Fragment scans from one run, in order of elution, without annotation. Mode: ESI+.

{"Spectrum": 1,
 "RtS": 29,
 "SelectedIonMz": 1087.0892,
 "productMz": [120.0805, 166.0856, 922.0077, 923.0153, 924.0134],
 "ab": [28, 122, 999, 180, 47]}

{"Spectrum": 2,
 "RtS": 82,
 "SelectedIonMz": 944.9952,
 "productMz": [188.0769, 271.0595, 277.1164, 304.1308, 346.1445, 407.1644, 463.1916, 508.0082, 608.1390, 619.2914, 643.4804, 649.2321, 689.8939, 694.5991, 713.7499, 747.1932, 770.0663],
 "ab": [437, 636, 466, 585, 585, 622, 496, 585, 525, 799, 999, 466, 422, 814, 481, 710, 503]}

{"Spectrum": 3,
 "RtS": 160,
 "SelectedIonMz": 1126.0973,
 "productMz": [146.0580, 188.0707, 190.0704, 205.0938, 206.1015, 391.1747, 440.2175, 551.2440, 566.2608, 653.1433, 680.1804, 714.0410, 732.3231, 734.7711, 922.0145, 923.0100, 927.2338, 1121.2300],
 "ab": [103, 497, 87, 999, 112, 80, 70, 87, 77, 79, 64, 82, 69, 65, 488, 213, 73, 65]}

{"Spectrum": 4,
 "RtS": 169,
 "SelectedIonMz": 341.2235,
 "productMz": [84.0818, 110.0712, 111.0745, 120.0793, 121.0393, 136.0750, 155.0953, 175.1413, 185.1273, 229.1550, 236.1768, 254.1785, 263.1734, 274.2129, 276.1669, 280.1653, 297.1914, 315.2032],
 "ab": [112, 999, 81, 50, 54, 41, 44, 72, 213, 62, 111, 51, 96, 149, 170, 271, 68, 76]}

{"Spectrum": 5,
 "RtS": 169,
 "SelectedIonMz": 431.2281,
 "productMz": [110.0731, 129.1032, 136.0741, 141.1020, 173.1267, 201.1221, 216.1239, 226.1168, 227.1005, 229.1100, 229.1539, 269.1570, 310.1774, 341.1822, 367.1644, 374.2010, 387.1953, 395.7139],
 "ab": [449, 458, 466, 958, 360, 999, 310, 381, 482, 407, 314, 396, 556, 712, 369, 360, 330, 382]}

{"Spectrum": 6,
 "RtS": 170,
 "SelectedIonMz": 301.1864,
 "productMz": [84.0434, 84.0805, 112.0841, 115.0850, 120.0838, 129.1030, 130.1050, 141.1049, 155.0831, 183.1233, 195.0807, 195.1112, 200.1500, 213.0914, 225.1635, 227.1116, 240.1325, 272.1353],
 "ab": [118, 417, 179, 116, 108, 999, 153, 155, 124, 248, 176, 111, 145, 150, 126, 116, 179, 481]}

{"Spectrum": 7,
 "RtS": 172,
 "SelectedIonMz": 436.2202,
 "productMz": [101.0681, 129.0652, 129.1003, 133.0571, 136.0785, 140.0714, 143.1159, 159.0754, 166.0867, 173.1273, 185.0932, 201.1259, 203.1028, 231.0978, 237.1305, 244.1660, 325.1876, 358.2080],
 "ab": [225, 260, 279, 175, 203, 212, 310, 344, 176, 185, 252, 283, 999, 215, 222, 416, 274, 286]}

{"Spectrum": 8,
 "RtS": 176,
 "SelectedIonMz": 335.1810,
 "productMz": [84.0797, 110.0716, 120.0812, 124.0859, 129.1025, 136.0759, 146.0598, 147.1139, 170.0915, 188.0676, 197.1247, 205.0955, 223.1048, 235.1186, 264.1070, 281.1225, 299.1377, 320.1359],
 "ab": [268, 325, 558, 566, 999, 481, 202, 211, 458, 430, 215, 207, 180, 258, 209, 690, 235, 291]}

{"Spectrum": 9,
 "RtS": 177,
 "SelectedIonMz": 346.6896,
 "productMz": [86.0973, 110.0695, 112.0830, 120.0811, 129.1002, 136.0749, 138.0666, 146.0580, 155.0830, 156.0971, 183.1111, 187.1051, 201.1213, 244.0950, 261.1215, 303.1426, 304.1462, 320.1773],
 "ab": [146, 221, 141, 205, 267, 412, 149, 104, 138, 117, 108, 258, 364, 147, 105, 999, 185, 189]}

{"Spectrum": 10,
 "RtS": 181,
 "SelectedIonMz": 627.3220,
 "productMz": [120.0807, 129.1033, 166.0917, 187.1072, 203.1028, 229.1477, 230.1058, 253.1171, 372.1880, 428.2532, 504.2773, 561.2849, 562.2833, 567.7955, 576.8055, 611.3158, 625.3389, 627.3243],
 "ab": [181, 285, 172, 291, 159, 258, 216, 204, 209, 172, 239, 242, 199, 163, 166, 172, 436, 999]}

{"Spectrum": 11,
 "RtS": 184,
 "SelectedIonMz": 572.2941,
 "productMz": [183.1480, 187.1061, 197.1280, 201.1204, 203.1042, 215.1385, 217.0809, 218.1163, 227.1011, 229.1127, 229.1528, 230.1555, 233.1490, 243.1412, 245.0793, 298.1420, 329.1782, 458.2390],
 "ab": [56, 43, 74, 77, 46, 127, 56, 47, 56, 60, 999, 118, 45, 55, 97, 66, 53, 46]}

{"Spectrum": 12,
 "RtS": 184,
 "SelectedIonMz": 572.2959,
 "productMz": [129.0999, 136.0748, 197.1245, 201.1261, 215.1362, 216.0986, 217.1150, 226.1181, 229.1131, 229.1523, 230.1562, 231.0991, 245.0777, 359.1895, 442.2181, 464.7190, 543.2735, 572.2913],
 "ab": [86, 96, 84, 78, 101, 99, 70, 86, 78, 999, 121, 114, 179, 72, 99, 93, 77, 113]}

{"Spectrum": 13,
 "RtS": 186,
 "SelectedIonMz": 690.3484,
 "productMz": [155.0810, 167.0791, 185.0914, 185.1274, 201.1257, 230.1188, 251.1071, 256.1284, 268.1287, 286.1393, 321.1553, 355.1942, 373.2070, 417.1814, 435.1886, 436.1922, 506.2237, 690.3477],
 "ab": [233, 193, 172, 269, 168, 130, 200, 275, 187, 202, 186, 202, 862, 148, 999, 341, 227, 154]}

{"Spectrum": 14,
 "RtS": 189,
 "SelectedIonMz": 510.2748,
 "productMz": [110.0703, 116.0712, 132.1032, 136.0739, 155.0816, 175.1067, 185.0922, 201.1217, 215.1380, 223.1540, 229.1156, 229.1569, 242.1491, 243.1366, 251.1508, 252.1507, 361.1952, 379.2059],
 "ab": [413, 422, 132, 164, 136, 224, 168, 152, 189, 661, 160, 133, 311, 168, 999, 128, 209, 173]}

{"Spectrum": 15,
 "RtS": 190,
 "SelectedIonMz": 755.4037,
 "productMz": [229.1531, 230.0758, 230.1132, 231.1160, 273.1578, 325.1481, 327.2009, 342.1683, 343.1982, 398.2345, 413.2148, 438.2342, 498.3023, 509.2702, 515.2449, 526.2975, 527.2968, 755.4048],
 "ab": [309, 220, 999, 212, 240, 361, 257, 249, 950, 391, 547, 268, 500, 359, 283, 857, 343, 570]}

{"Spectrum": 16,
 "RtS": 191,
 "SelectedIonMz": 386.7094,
 "productMz": [110.0714, 120.0814, 129.1012, 136.0760, 147.1140, 155.0823, 157.1341, 173.1272, 201.1216, 211.1165, 215.1402, 229.1551, 243.1379, 248.1312, 271.1246, 329.1975, 341.1678, 386.7070],
 "ab": [999, 395, 630, 519, 147, 141, 122, 223, 225, 278, 386, 304, 122, 146, 134, 144, 142, 290]}

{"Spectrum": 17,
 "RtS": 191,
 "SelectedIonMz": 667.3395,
 "productMz": [129.1014, 136.0745, 213.0852, 215.1390, 229.1534, 230.1127, 231.1154, 240.0957, 240.1330, 243.1279, 251.1017, 279.0984, 297.1548, 298.1579, 325.1510, 343.1980, 438.2395, 665.3533],
 "ab": [247, 169, 154, 197, 74, 999, 125, 77, 120, 107, 82, 167, 541, 71, 330, 134, 74, 123]}

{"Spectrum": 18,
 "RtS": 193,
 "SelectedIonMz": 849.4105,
 "productMz": [86.0970, 213.0883, 215.1432, 229.1109, 314.1397, 329.1809, 348.1671, 349.1786, 502.2488, 503.2549, 504.2531, 560.2515, 561.2579, 718.3262, 807.9993, 831.4196, 847.4475, 849.4102],
 "ab": [27, 35, 40, 30, 30, 33, 123, 34, 226, 65, 36, 41, 28, 38, 83, 36, 43, 999]}

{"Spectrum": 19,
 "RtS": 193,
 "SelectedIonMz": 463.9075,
 "productMz": [86.0959, 110.0722, 120.0816, 136.0746, 150.0567, 157.1341, 166.0866, 187.1074, 201.1195, 202.0818, 207.1109, 215.1385, 243.1360, 263.1398, 265.1532, 396.1495, 454.2383, 461.7592],
 "ab": [633, 514, 999, 506, 435, 391, 541, 398, 659, 463, 345, 924, 365, 486, 544, 304, 277, 287]}

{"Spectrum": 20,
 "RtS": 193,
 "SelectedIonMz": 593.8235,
 "productMz": [129.1028, 171.1110, 215.1382, 229.1152, 229.1515, 230.1200, 235.1066, 243.1332, 247.1276, 357.1754, 461.7615, 466.7723, 470.7708, 483.3250, 535.2809, 535.7881, 591.3210, 593.8246],
 "ab": [572, 359, 693, 999, 426, 424, 396, 426, 574, 577, 345, 490, 356, 439, 587, 343, 394, 770]}

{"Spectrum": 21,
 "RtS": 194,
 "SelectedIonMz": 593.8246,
 "productMz": [136.0767, 201.1216, 215.1424, 229.1160, 229.1576, 243.1301, 263.1404, 406.7400, 415.2434, 462.2528, 466.7641, 470.7590, 483.3202, 526.7787, 535.2962, 535.7853, 585.3011, 593.8248],
 "ab": [353, 347, 370, 999, 319, 393, 497, 506, 428, 291, 289, 313, 424, 293, 370, 302, 308, 897]}

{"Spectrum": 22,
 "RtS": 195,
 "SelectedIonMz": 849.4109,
 "productMz": [203.1040, 215.1369, 229.1538, 230.1141, 348.1617, 349.1780, 442.2038, 502.2524, 503.2564, 529.2073, 543.2322, 560.2422, 639.3010, 719.3219, 807.9977, 831.3909, 847.4570, 849.4092],
 "ab": [34, 31, 72, 35, 222, 47, 30, 146, 48, 28, 32, 66, 46, 40, 84, 35, 37, 999]}

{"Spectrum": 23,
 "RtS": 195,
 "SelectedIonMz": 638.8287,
 "productMz": [197.1286, 215.1391, 243.1326, 279.0897, 339.1991, 345.1947, 357.2092, 382.2097, 383.1983, 400.2202, 414.2318, 481.2724, 482.2756, 493.2054, 535.2858, 564.2396, 636.3131, 638.8302],
 "ab": [379, 999, 613, 392, 397, 380, 406, 895, 420, 671, 725, 668, 389, 530, 405, 392, 481, 499]}

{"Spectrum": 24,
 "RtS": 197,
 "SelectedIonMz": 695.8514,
 "productMz": [215.1407, 216.0982, 244.0913, 245.0972, 357.1734, 358.1790, 481.2174, 497.2365, 514.2614, 574.3041, 574.8100, 596.2996, 613.3289, 674.3452, 674.8422, 684.3651, 687.3267, 695.8491],
 "ab": [217, 152, 733, 147, 569, 138, 127, 187, 310, 146, 121, 112, 221, 295, 185, 143, 130, 999]}

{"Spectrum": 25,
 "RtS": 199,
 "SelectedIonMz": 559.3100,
 "productMz": [101.0695, 102.0550, 129.1031, 173.1270, 201.1228, 215.1389, 225.1233, 227.0831, 229.1193, 229.1546, 259.0960, 279.0902, 301.1053, 313.1886, 331.1983, 357.1754, 358.1729, 427.1607],
 "ab": [309, 302, 370, 272, 694, 315, 276, 315, 671, 376, 276, 739, 325, 410, 381, 999, 330, 465]}

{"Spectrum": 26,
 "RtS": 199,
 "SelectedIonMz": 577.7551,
 "productMz": [116.0702, 120.0813, 166.0844, 185.1648, 187.0707, 201.1248, 213.1585, 215.1374, 217.0780, 229.1165, 229.1517, 263.1396, 276.1309, 277.1151, 301.0740, 432.1471, 445.1893, 484.2195],
 "ab": [428, 671, 633, 999, 431, 531, 815, 751, 421, 487, 519, 472, 406, 701, 816, 474, 350, 536]}

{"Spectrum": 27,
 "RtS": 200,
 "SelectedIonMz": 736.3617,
 "productMz": [120.0826, 229.1517, 230.1121, 279.1350, 323.1732, 364.1852, 397.1678, 414.1909, 415.1880, 509.2356, 528.2789, 554.2578, 719.3264, 720.3248, 733.3960, 734.3806, 734.4183, 736.3672],
 "ab": [242, 259, 240, 326, 292, 449, 263, 585, 269, 518, 243, 312, 393, 272, 340, 255, 305, 999]}

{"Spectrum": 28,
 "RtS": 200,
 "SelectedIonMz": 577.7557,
 "productMz": [101.0724, 102.0556, 132.1010, 166.0840, 185.1647, 187.0697, 187.1411, 201.1232, 203.1047, 213.1582, 215.1388, 217.0786, 229.1537, 276.1351, 277.1173, 294.1430, 332.1107, 432.1335],
 "ab": [270, 366, 404, 471, 922, 457, 321, 283, 290, 792, 284, 334, 757, 532, 999, 283, 279, 429]}

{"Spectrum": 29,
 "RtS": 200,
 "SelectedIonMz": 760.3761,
 "productMz": [129.1023, 187.1071, 201.1233, 229.1161, 229.1532, 244.1282, 273.1529, 286.1490, 300.1536, 357.1744, 372.2195, 384.1447, 415.2557, 497.2363, 502.2863, 629.2806, 717.3620, 760.3673],
 "ab": [161, 199, 195, 264, 250, 153, 404, 244, 273, 250, 313, 178, 403, 199, 179, 210, 275, 999]}

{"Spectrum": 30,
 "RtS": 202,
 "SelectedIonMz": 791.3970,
 "productMz": [157.0940, 173.0909, 215.1350, 229.1525, 233.0920, 251.1070, 286.1354, 286.1760, 357.2122, 399.1718, 417.1767, 435.1892, 436.1940, 437.1906, 506.2252, 507.2258, 789.3869, 791.3945],
 "ab": [49, 84, 62, 101, 60, 91, 68, 269, 197, 72, 105, 999, 192, 75, 195, 66, 74, 323]}

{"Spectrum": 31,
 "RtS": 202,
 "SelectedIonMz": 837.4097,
 "productMz": [229.1536, 392.2088, 498.2228, 515.2416, 573.2973, 614.3427, 623.2741, 629.3203, 655.3007, 794.4006, 795.4111, 803.3666, 819.4039, 820.3773, 821.3806, 834.4164, 835.4138, 837.4097],
 "ab": [182, 94, 131, 372, 92, 129, 174, 105, 164, 165, 92, 114, 89, 307, 223, 93, 132, 999]}

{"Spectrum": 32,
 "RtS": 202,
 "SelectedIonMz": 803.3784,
 "productMz": [224.1036, 242.1109, 298.1729, 327.2030, 415.2534, 424.2197, 442.2259, 472.2758, 555.2050, 559.3090, 573.2187, 640.2941, 650.2776, 668.2878, 669.2891, 686.3002, 687.3000, 803.3774],
 "ab": [195, 194, 192, 193, 999, 292, 279, 352, 525, 303, 265, 247, 297, 854, 335, 553, 244, 619]}

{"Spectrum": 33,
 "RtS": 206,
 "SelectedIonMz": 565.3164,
 "productMz": [110.0712, 120.0793, 129.1032, 201.1223, 215.1361, 229.1168, 229.1526, 231.1182, 243.1349, 244.1303, 249.1559, 277.1186, 316.1631, 318.1291, 401.2064, 562.3234, 563.3252, 565.3147],
 "ab": [172, 202, 226, 402, 499, 266, 330, 181, 283, 170, 220, 248, 181, 207, 167, 252, 400, 999]}

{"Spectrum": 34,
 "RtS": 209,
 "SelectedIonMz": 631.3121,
 "productMz": [129.1010, 136.0757, 187.1049, 229.1533, 235.1450, 243.1328, 263.1384, 281.1522, 285.1922, 316.1802, 350.1706, 389.1269, 449.2361, 502.2068, 628.3366, 629.3557, 629.3858, 631.3138],
 "ab": [373, 561, 311, 385, 292, 470, 343, 434, 296, 331, 999, 570, 657, 446, 290, 310, 286, 512]}

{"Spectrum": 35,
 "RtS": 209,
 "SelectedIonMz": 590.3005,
 "productMz": [136.0766, 171.1131, 182.0827, 183.1476, 187.1066, 201.1210, 211.1437, 215.1397, 229.1178, 229.1546, 243.1353, 245.0754, 344.1810, 358.1640, 392.2157, 428.2517, 456.2486, 588.3351],
 "ab": [516, 380, 381, 760, 388, 826, 674, 812, 630, 707, 699, 443, 542, 523, 999, 391, 572, 612]}

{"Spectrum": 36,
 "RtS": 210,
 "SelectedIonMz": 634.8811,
 "productMz": [120.0798, 129.1017, 186.1245, 187.1080, 201.1233, 229.1146, 229.1529, 242.1508, 243.1320, 295.1644, 342.2027, 370.2793, 398.2780, 408.1848, 445.2138, 632.3375, 633.3516, 634.8805],
 "ab": [161, 190, 172, 186, 165, 153, 145, 187, 157, 158, 399, 173, 248, 201, 181, 193, 283, 999]}

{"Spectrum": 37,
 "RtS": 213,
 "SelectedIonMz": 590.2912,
 "productMz": [120.0800, 129.1026, 136.0758, 182.0795, 215.1372, 217.0811, 229.1148, 229.1546, 239.1052, 263.1392, 293.1122, 340.1556, 346.1255, 357.1753, 358.1760, 439.2273, 440.2323, 590.2941],
 "ab": [276, 278, 999, 939, 654, 320, 320, 413, 992, 343, 313, 344, 376, 608, 268, 439, 290, 336]}

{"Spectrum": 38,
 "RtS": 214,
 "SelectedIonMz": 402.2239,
 "productMz": [86.0957, 110.0695, 120.0826, 129.1010, 132.1026, 143.1187, 159.0796, 171.1140, 173.1290, 175.1078, 185.1038, 187.1468, 195.1136, 199.1819, 201.1233, 253.0928, 254.1588, 367.1328],
 "ab": [897, 335, 430, 499, 384, 240, 211, 236, 999, 178, 293, 371, 378, 766, 373, 232, 579, 211]}

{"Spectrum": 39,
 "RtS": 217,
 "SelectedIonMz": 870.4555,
 "productMz": [270.1132, 285.1552, 398.1656, 399.1664, 497.2339, 611.3033, 622.2817, 628.3293, 629.3299, 630.3371, 640.2904, 641.3000, 643.3009, 711.3616, 721.3474, 739.3575, 740.3619, 870.4612],
 "ab": [115, 81, 362, 103, 256, 85, 176, 999, 285, 76, 300, 100, 78, 112, 145, 378, 133, 645]}

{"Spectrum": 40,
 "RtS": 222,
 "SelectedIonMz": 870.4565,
 "productMz": [287.1325, 398.1657, 399.1712, 469.2421, 497.2332, 498.2377, 611.3018, 622.2819, 628.3284, 629.3321, 630.3361, 640.2911, 641.2955, 721.3469, 722.3470, 739.3577, 740.3659, 870.4545],
 "ab": [74, 380, 75, 63, 238, 85, 65, 140, 999, 308, 66, 226, 68, 139, 63, 293, 119, 788]}

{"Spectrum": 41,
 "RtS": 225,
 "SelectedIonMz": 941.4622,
 "productMz": [211.1443, 293.1097, 298.1718, 374.2100, 411.2544, 503.2469, 504.2591, 531.2071, 532.2132, 560.2715, 574.3193, 575.3249, 703.3644, 704.3742, 741.3449, 742.3454, 743.3505, 941.4619],
 "ab": [144, 64, 67, 138, 85, 173, 81, 130, 49, 68, 94, 43, 183, 51, 999, 420, 142, 621]}

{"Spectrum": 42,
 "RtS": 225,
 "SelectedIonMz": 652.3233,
 "productMz": [215.1370, 229.1541, 245.1095, 257.1231, 303.1290, 358.1677, 386.1739, 404.1685, 428.2528, 470.2184, 487.2487, 629.3354, 629.8359, 640.3056, 646.3157, 646.6482, 646.9819, 652.3284],
 "ab": [632, 558, 342, 325, 536, 323, 333, 339, 407, 494, 446, 999, 779, 382, 390, 657, 367, 934]}

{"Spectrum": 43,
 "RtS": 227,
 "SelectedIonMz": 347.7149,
 "productMz": [86.0983, 110.0717, 111.0762, 132.1005, 138.0667, 178.1345, 206.1274, 223.1528, 224.1478, 233.1382, 242.1533, 250.1645, 251.1500, 252.1520, 268.1718, 302.1624, 344.1718, 345.1723],
 "ab": [212, 746, 118, 153, 113, 291, 162, 981, 96, 218, 201, 144, 999, 168, 99, 170, 263, 95]}

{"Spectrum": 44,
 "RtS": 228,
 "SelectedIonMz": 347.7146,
 "productMz": [86.0949, 110.0700, 120.0814, 132.1025, 157.1331, 178.1319, 223.1542, 224.1580, 233.1386, 234.1244, 235.1561, 251.1489, 252.1501, 276.1063, 286.1471, 302.1621, 344.1699, 345.1739],
 "ab": [98, 685, 99, 128, 75, 219, 592, 106, 110, 65, 67, 999, 166, 92, 71, 178, 373, 73]}

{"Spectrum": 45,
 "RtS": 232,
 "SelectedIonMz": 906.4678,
 "productMz": [288.1987, 302.1109, 343.1617, 402.2113, 471.2549, 547.2892, 619.2632, 677.4003, 793.3742, 794.3836, 864.4449, 890.4108, 902.5009, 903.4304, 903.5123, 904.4325, 904.4984, 906.4653],
 "ab": [18, 22, 29, 19, 18, 15, 17, 28, 13, 17, 13, 14, 31, 19, 60, 25, 29, 999]}

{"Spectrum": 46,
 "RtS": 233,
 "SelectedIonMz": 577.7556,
 "productMz": [86.0950, 104.0532, 120.0770, 159.0910, 175.0852, 185.1278, 188.0722, 191.1006, 201.1228, 205.0953, 229.1171, 240.0992, 255.1453, 300.1541, 336.1351, 371.1365, 468.2853, 502.7699],
 "ab": [355, 642, 607, 574, 314, 639, 364, 714, 581, 999, 346, 957, 355, 640, 735, 436, 366, 307]}

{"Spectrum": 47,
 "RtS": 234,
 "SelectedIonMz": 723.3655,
 "productMz": [185.1638, 213.1574, 229.1553, 277.1145, 316.1140, 357.1568, 429.2002, 471.1953, 489.2742, 542.2349, 558.2366, 672.4426, 717.0228, 717.3627, 720.3923, 721.3117, 721.3873, 723.3732],
 "ab": [733, 999, 485, 215, 202, 151, 352, 283, 149, 541, 315, 320, 178, 204, 669, 177, 510, 821]}

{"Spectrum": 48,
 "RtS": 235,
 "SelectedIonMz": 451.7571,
 "productMz": [86.0954, 120.0810, 173.1277, 174.1307, 185.0994, 201.1221, 202.0821, 230.0766, 237.1349, 254.1609, 302.1692, 351.6994, 352.1995, 373.2364, 384.2008, 401.2270, 417.2438, 449.2387],
 "ab": [84, 117, 999, 90, 73, 162, 61, 116, 153, 232, 150, 138, 54, 62, 64, 167, 60, 78]}

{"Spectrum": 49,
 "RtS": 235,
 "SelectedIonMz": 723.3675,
 "productMz": [185.1638, 201.1227, 213.1582, 215.1373, 229.1197, 229.1526, 247.1259, 300.1871, 456.2701, 572.2194, 598.8253, 607.8159, 608.3173, 720.3895, 721.3486, 721.3866, 721.8671, 723.3693],
 "ab": [951, 256, 999, 275, 191, 217, 189, 236, 168, 208, 169, 444, 344, 282, 226, 247, 189, 582]}

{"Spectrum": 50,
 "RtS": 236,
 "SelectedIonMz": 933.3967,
 "productMz": [132.1022, 429.2707, 430.2723, 516.2969, 575.2349, 582.2717, 788.4230, 796.3504, 841.1705, 843.1210, 858.3515, 861.1231, 861.6349, 884.4100, 930.4318, 930.5151, 931.4869, 933.3928],
 "ab": [155, 999, 422, 292, 199, 142, 160, 205, 138, 168, 269, 152, 157, 170, 134, 199, 286, 184]}

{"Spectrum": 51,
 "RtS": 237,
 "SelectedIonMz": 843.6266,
 "productMz": [229.1527, 267.1371, 336.1375, 346.1226, 388.0950, 501.1833, 502.1721, 572.2158, 573.2127, 608.2527, 643.2547, 644.2528, 839.3887, 840.4212, 840.9782, 841.3956, 841.9075, 843.6293],
 "ab": [77, 30, 33, 48, 55, 83, 31, 90, 66, 80, 125, 54, 28, 30, 34, 47, 29, 999]}

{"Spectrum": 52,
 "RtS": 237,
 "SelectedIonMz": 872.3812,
 "productMz": [229.1492, 279.1337, 573.8123, 691.2319, 705.2991, 708.2601, 860.8754, 861.1396, 861.3847, 861.6343, 861.8853, 862.3942, 869.4136, 869.8793, 869.9788, 870.3959, 870.6324, 872.3819],
 "ab": [26, 61, 21, 21, 24, 41, 32, 38, 54, 28, 37, 20, 28, 39, 20, 135, 22, 999]}

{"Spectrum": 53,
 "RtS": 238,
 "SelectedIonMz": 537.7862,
 "productMz": [86.0977, 120.0814, 147.1111, 173.1253, 201.1223, 202.1279, 215.1401, 229.1156, 229.1512, 243.1343, 260.1064, 263.1371, 274.1012, 284.1563, 423.7299, 424.2313, 528.7753, 529.2858],
 "ab": [50, 97, 60, 67, 999, 62, 120, 269, 126, 63, 79, 183, 85, 79, 82, 54, 123, 69]}

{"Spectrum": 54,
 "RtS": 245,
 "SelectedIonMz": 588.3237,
 "productMz": [86.0968, 120.0820, 215.1394, 227.1750, 229.1167, 231.0970, 233.1660, 234.1670, 243.1357, 261.1586, 262.1595, 302.1467, 344.1783, 457.2647, 460.2461, 529.7745, 573.3314, 588.3217],
 "ab": [162, 531, 322, 142, 175, 399, 999, 239, 150, 462, 130, 142, 459, 141, 244, 139, 370, 473]}

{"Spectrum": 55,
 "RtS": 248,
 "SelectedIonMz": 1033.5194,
 "productMz": [187.1044, 226.1209, 355.2357, 398.1592, 497.2252, 611.2936, 619.2784, 628.3278, 629.3297, 741.4053, 742.4165, 803.3502, 804.3467, 902.4329, 903.4296, 1030.5778, 1031.0411, 1033.5195],
 "ab": [54, 61, 59, 62, 58, 56, 66, 682, 194, 156, 74, 142, 92, 170, 112, 58, 66, 999]}

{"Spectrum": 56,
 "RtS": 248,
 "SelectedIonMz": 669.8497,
 "productMz": [120.0806, 166.0875, 214.1185, 229.1557, 263.1375, 264.1413, 313.1517, 314.1583, 323.1690, 329.1431, 415.2584, 441.2805, 442.2327, 539.2492, 585.3027, 667.3425, 667.8428, 669.8441],
 "ab": [232, 236, 200, 138, 999, 157, 224, 107, 145, 232, 100, 112, 108, 135, 153, 162, 300, 204]}

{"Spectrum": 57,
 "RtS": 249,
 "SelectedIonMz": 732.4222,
 "productMz": [120.0812, 171.1118, 185.0910, 215.1386, 242.1501, 280.1669, 362.2048, 370.2096, 389.2182, 415.2540, 416.2587, 472.2515, 489.2785, 517.2749, 518.2789, 562.3231, 597.3333, 732.4265],
 "ab": [285, 151, 257, 417, 211, 225, 212, 421, 174, 999, 267, 218, 249, 766, 169, 370, 144, 232]}

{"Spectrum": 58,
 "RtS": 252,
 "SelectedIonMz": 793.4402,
 "productMz": [189.1222, 215.1394, 243.1043, 243.1318, 302.1359, 415.2119, 416.2194, 529.3088, 610.3237, 658.3494, 659.2664, 772.4334, 789.4485, 790.3860, 790.4416, 791.3781, 791.4402, 793.4320],
 "ab": [84, 104, 80, 94, 107, 87, 121, 87, 101, 171, 78, 73, 333, 118, 216, 100, 230, 999]}

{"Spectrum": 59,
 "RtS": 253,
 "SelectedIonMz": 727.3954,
 "productMz": [120.0813, 187.1430, 188.1393, 215.1399, 229.1552, 263.1395, 298.1799, 316.1483, 415.2593, 436.7660, 562.3262, 597.3451, 615.3450, 721.7390, 724.4124, 725.3234, 725.3852, 727.4022],
 "ab": [403, 999, 231, 955, 567, 933, 189, 208, 892, 182, 552, 209, 266, 221, 249, 244, 197, 635]}

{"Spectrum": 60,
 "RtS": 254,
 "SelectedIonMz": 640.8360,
 "productMz": [147.1116, 157.1351, 200.1384, 201.1194, 212.1061, 229.1549, 230.1582, 233.1262, 233.1585, 263.1386, 264.1453, 323.1690, 380.1383, 585.2970, 586.3115, 622.2774, 637.3654, 638.8525],
 "ab": [111, 125, 138, 192, 145, 455, 137, 138, 121, 999, 207, 110, 95, 286, 96, 95, 121, 131]}

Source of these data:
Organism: Homo sapiens
Acquired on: maXis
Material: sputum
Extract: ethyl acetate and methanol
Clinical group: cystic fibrosis
Method: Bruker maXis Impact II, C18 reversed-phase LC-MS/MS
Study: Longitudinal CF Sputum Samples
